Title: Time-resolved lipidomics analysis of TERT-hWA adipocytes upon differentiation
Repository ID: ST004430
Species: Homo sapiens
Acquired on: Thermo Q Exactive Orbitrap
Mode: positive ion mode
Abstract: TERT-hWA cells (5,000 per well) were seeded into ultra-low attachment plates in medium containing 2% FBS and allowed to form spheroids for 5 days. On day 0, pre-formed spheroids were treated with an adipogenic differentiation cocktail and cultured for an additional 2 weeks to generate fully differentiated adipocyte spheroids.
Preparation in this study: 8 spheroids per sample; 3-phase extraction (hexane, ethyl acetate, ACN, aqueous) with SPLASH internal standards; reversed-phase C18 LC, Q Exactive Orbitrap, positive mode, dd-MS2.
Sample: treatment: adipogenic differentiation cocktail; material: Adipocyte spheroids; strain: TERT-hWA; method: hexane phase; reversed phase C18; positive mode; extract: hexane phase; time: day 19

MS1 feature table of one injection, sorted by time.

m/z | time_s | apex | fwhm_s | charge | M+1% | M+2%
650.7896 | 25 | 1.0e4 | 27 | - | - | -
485.3594 | 25 | 8.0e3 | 19 | - | - | -
298.8778 | 28 | 1.2e4 | 30 | - | - | -
312.2175 | 28 | 9.1e3 | 24 | - | - | -
283.2258 | 30 | 1.0e4 | 16 | - | - | -
286.8342 | 30 | 1.0e4 | 32 | - | - | -
500.8250 | 30 | 9.9e3 | 14 | - | - | -
402.3584 | 30 | 9.6e3 | 17 | - | - | -
586.8007 | 30 | 8.9e3 | 30 | - | - | -
462.1473 | 33 | 1.2e4 | 19 | - | - | -
394.2593 | 33 | 1.1e4 | 22 | - | - | -
601.4723 | 36 | 9.3e3 | 16 | - | - | -
311.2563 | 36 | 9.0e3 | 22 | - | - | -
271.1155 | 38 | 1.1e4 | 27 | - | - | -
370.1295 | 38 | 1.0e4 | 16 | - | - | -
416.9376 | 38 | 1.0e4 | 30 | - | - | -
379.2492 | 44 | 1.3e5 | 13 | - | - | -
310.1554 | 47 | 2.5e5 | 8 | - | - | -
474.2915 | 47 | 2.3e5 | 8 | - | - | -
488.8731 | 47 | 1.9e5 | 16 | - | - | -
257.1861 | 47 | 1.8e5 | 8 | - | - | -
287.2332 | 47 | 1.7e5 | 8 | - | - | -
420.8854 | 47 | 1.6e5 | 13 | - | - | -
340.2128 | 47 | 1.3e5 | 24 | - | - | -
410.8566 | 47 | 1.2e5 | 13 | - | - | -
251.1650 | 47 | 1.1e5 | 16 | - | - | -
556.8608 | 47 | 1.1e5 | 19 | - | - | -
422.8825 | 47 | 8.1e4 | 19 | - | - | -
257.1371 | 47 | 5.1e4 | 38 | - | - | -
416.2860 | 49 | 2.3e5 | 11 | - | - | -
356.2095 | 49 | 2.0e5 | 8 | - | - | -
310.1862 | 49 | 1.7e5 | 11 | - | - | -
460.3117 | 49 | 1.6e5 | 11 | - | - | -
386.2745 | 49 | 1.6e5 | 8 | - | - | -
296.1700 | 49 | 1.6e5 | 11 | - | - | -
354.1478 | 49 | 1.5e5 | 11 | - | - | -
257.2225 | 49 | 1.3e5 | 11 | - | - | -
283.1522 | 49 | 1.1e5 | 11 | - | - | -
358.2246 | 49 | 1.0e5 | 11 | - | - | -
272.9444 | 49 | 9.3e4 | 13 | - | - | -
504.3386 | 49 | 8.4e4 | 11 | - | - | -
398.2552 | 49 | 8.3e4 | 19 | - | - | -
258.2067 | 49 | 6.8e4 | 24 | - | - | -
408.9198 | 49 | 6.2e4 | 16 | - | - | -
327.1799 | 49 | 5.6e4 | 11 | - | - | -
259.1519 | 49 | 5.5e4 | 16 | - | - | -
340.9321 | 49 | 3.9e4 | 16 | - | - | -
296.2243 | 52 | 2.4e5 | 8 | - | - | -
296.2071 | 52 | 2.3e5 | 11 | - | - | -
356.1919 | 52 | 2.2e5 | 11 | - | - | -
264.1806 | 52 | 1.8e5 | 13 | - | - | -
326.2537 | 52 | 1.7e5 | 11 | - | - | -
253.2277 | 52 | 1.7e5 | 11 | - | - | -
260.1860 | 52 | 1.7e5 | 13 | - | - | -
295.2118 | 52 | 1.7e5 | 16 | - | - | -
348.1419 | 52 | 1.5e5 | 16 | - | - | -
260.1496 | 52 | 1.2e5 | 21 | - | - | -
312.1656 | 52 | 1.0e5 | 19 | - | - | -
288.2172 | 52 | 1.0e5 | 19 | - | - | -
284.1501 | 52 | 9.4e4 | 11 | - | - | -
357.2487 | 52 | 8.2e4 | 13 | - | - | -
262.1652 | 52 | 7.5e4 | 27 | - | - | -
276.2173 | 52 | 7.4e4 | 16 | - | - | -
269.1378 | 52 | 7.3e4 | 16 | - | - | -
288.1808 | 52 | 6.5e4 | 21 | - | - | -
324.2381 | 52 | 6.3e4 | 21 | - | - | -
324.2022 | 52 | 6.1e4 | 21 | - | - | -
354.2487 | 52 | 5.9e4 | 19 | - | - | -
280.1757 | 52 | 4.7e4 | 24 | - | - | -
274.1651 | 52 | 4.3e4 | 38 | - | - | -
277.1286 | 54 | 2.2e5 | 11 | - | - | -
442.3381 | 54 | 2.1e5 | 8 | - | - | -
278.1602 | 54 | 2.0e5 | 11 | - | - | -
302.1596 | 54 | 1.8e5 | 8 | - | - | -
443.2335 | 54 | 1.8e5 | 11 | - | - | -
310.2227 | 54 | 1.6e5 | 16 | - | - | -
293.1966 | 54 | 1.2e5 | 16 | - | - | -
299.1104 | 54 | 1.1e5 | 19 | - | - | -
294.1550 | 54 | 9.7e4 | 13 | - | - | -
368.2646 | 54 | 7.5e4 | 11 | - | - | -
272.2223 | 54 | 6.6e4 | 27 | - | - | -
278.1965 | 54 | 6.2e4 | 16 | - | - | -
350.2540 | 54 | 5.8e4 | 16 | - | - | -
320.2435 | 54 | 4.5e4 | 11 | - | - | -
316.1752 | 54 | 3.5e4 | 13 | - | - | -
306.1915 | 54 | 3.4e4 | 43 | - | - | -
500.3801 | 57 | 1.7e5 | 8 | - | - | -
400.3062 | 57 | 1.1e5 | 11 | - | - | -
304.2121 | 57 | 6.6e4 | 27 | - | - | -
294.2280 | 57 | 5.8e4 | 21 | - | - | -
344.2070 | 57 | 5.1e4 | 29 | - | - | -
292.1758 | 57 | 4.5e4 | 13 | - | - | -
374.2180 | 57 | 4.4e4 | 16 | - | - | -
360.2011 | 57 | 2.6e4 | 16 | - | - | -
294.2642 | 60 | 1.8e5 | 13 | - | - | -
331.0024 | 60 | 1.6e5 | 13 | - | - | -
558.4220 | 60 | 1.5e5 | 8 | - | - | -
304.1763 | 60 | 1.3e5 | 13 | - | - | -
376.0603 | 60 | 1.1e5 | 11 | - | - | -
256.1908 | 60 | 1.1e5 | 11 | - | - | -
